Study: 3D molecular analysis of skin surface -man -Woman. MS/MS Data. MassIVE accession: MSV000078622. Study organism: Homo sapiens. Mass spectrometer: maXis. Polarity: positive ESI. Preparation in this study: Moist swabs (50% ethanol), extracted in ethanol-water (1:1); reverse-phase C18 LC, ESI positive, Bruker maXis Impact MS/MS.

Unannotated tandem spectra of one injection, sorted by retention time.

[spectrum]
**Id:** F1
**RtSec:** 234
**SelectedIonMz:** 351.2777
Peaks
161.134; 29
173.124; 27
177.826; 32
199.127; 33
210.089; 25
211.137; 26
215.143; 27
218.171; 9
245.143; 22
260.982; 11
270.996; 36
280.032; 25
287.212; 22
310.095; 19
333.189; 27
346.162; 13
349.097; 17
349.160; 24
349.195; 100

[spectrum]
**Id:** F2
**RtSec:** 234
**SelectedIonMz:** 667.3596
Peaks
161.061; 49
199.079; 60
232.081; 43
233.040; 39
249.112; 46
257.034; 43
266.086; 45
309.069; 46
331.702; 43
333.167; 44
349.101; 52
381.065; 38
401.044; 41
402.060; 57
403.150; 65
408.276; 60
422.906; 40
427.238; 43
433.135; 70
488.182; 45
493.304; 39
545.545; 46
549.190; 39
628.032; 61
664.343; 44
665.164; 46
665.549; 100
665.610; 45

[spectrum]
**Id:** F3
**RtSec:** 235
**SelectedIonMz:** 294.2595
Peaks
100.075; 46
128.104; 20
135.115; 26
144.920; 18
149.091; 24
160.131; 100
161.139; 25
163.161; 10
190.079; 30
201.134; 21
209.115; 29
218.085; 31
220.966; 23
236.173; 23
239.179; 26
246.062; 7
252.951; 33
275.142; 40
279.147; 30

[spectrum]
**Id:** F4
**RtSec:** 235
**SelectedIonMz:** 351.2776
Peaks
135.076; 25
145.095; 25
160.055; 27
167.058; 30
187.147; 18
212.136; 32
218.174; 20
228.046; 19
229.157; 23
238.103; 35
247.995; 28
253.148; 25
265.136; 23
269.191; 20
296.135; 26
299.249; 20
304.091; 31
314.705; 17
317.064; 20
317.209; 21
331.195; 24
333.201; 23
335.222; 21
341.073; 25
349.153; 22
349.196; 100
349.279; 26
349.346; 14

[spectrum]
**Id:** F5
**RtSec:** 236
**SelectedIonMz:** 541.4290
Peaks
133.088; 53
188.093; 55
199.124; 55
210.109; 57
240.156; 54
243.153; 63
265.163; 100
287.162; 55
301.857; 82
303.108; 55
309.184; 54
316.717; 79
344.211; 68
346.222; 79
353.194; 60
413.256; 55
448.938; 61
450.277; 68
474.966; 72
510.017; 95
518.995; 63
520.643; 55
522.206; 63
533.975; 65
535.327; 55
535.631; 61
538.342; 88
539.320; 90

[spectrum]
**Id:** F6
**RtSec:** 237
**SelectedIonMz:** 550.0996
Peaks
188.097; 48
199.124; 51
218.115; 41
221.135; 100
222.142; 47
242.139; 53
243.152; 51
249.108; 44
254.145; 70
265.162; 41
266.167; 53
286.067; 41
287.172; 51
288.191; 56
299.166; 57
309.183; 71
320.121; 48
373.194; 39
388.265; 39
427.719; 42
441.277; 50
445.281; 39
476.671; 42
493.259; 42
494.931; 43
542.329; 46
547.364; 40
548.331; 42

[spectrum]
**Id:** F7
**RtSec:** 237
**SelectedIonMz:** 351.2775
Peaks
153.092; 28
167.068; 17
209.078; 19
221.117; 15
237.116; 20
252.104; 16
291.117; 24
311.112; 30
333.202; 16
335.769; 29
336.163; 29
339.692; 4
339.722; 5
349.176; 36
349.200; 100

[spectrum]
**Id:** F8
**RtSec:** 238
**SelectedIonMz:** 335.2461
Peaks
140.044; 100
167.065; 54
170.937; 88
176.069; 61
191.109; 51
193.083; 48
207.135; 54
222.177; 62
267.021; 80
273.145; 58
278.147; 88
285.159; 80
293.133; 65
301.670; 28
317.198; 43
321.832; 35
325.706; 22
333.141; 51
333.174; 61

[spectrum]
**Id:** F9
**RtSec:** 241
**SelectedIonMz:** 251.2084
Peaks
107.069; 42
155.016; 55
167.101; 60
195.035; 28
202.072; 60
221.117; 31
226.101; 61
244.128; 100
249.146; 52

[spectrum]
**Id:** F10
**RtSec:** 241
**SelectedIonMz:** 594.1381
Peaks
133.084; 100
136.044; 49
137.060; 65
164.108; 48
177.113; 59
179.068; 56
180.074; 70
191.066; 90
192.076; 73
193.092; 66
199.124; 65
219.113; 56
220.068; 72
221.138; 54
236.106; 60
243.157; 81
254.136; 48
288.147; 54
309.195; 63
345.130; 56
365.156; 56
397.251; 65
417.157; 53
479.242; 51
489.009; 59
507.304; 66
591.305; 60
592.315; 49

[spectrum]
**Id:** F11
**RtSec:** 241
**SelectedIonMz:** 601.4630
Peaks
115.069; 54
182.054; 70
189.117; 85
199.127; 54
210.112; 70
253.141; 66
255.229; 64
295.697; 67
297.888; 52
315.171; 60
324.139; 50
329.137; 52
353.224; 65
375.231; 68
395.718; 59
415.131; 48
430.753; 59
431.170; 48
438.127; 56
474.263; 61
498.972; 59
525.288; 64
581.224; 60
584.987; 54
591.361; 50
598.008; 56
599.659; 54
599.707; 100

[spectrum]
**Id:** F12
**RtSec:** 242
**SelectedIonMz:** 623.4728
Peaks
91.053; 44
133.084; 43
144.075; 41
149.057; 44
199.123; 50
209.079; 64
221.131; 41
243.156; 39
265.143; 41
274.182; 43
298.163; 41
340.206; 43
356.117; 38
397.245; 42
405.743; 43
417.181; 38
440.267; 39
469.168; 47
485.658; 51
533.363; 39
567.004; 42
580.697; 57
582.160; 47
616.171; 45
620.406; 48
621.321; 73
621.665; 40
621.708; 100
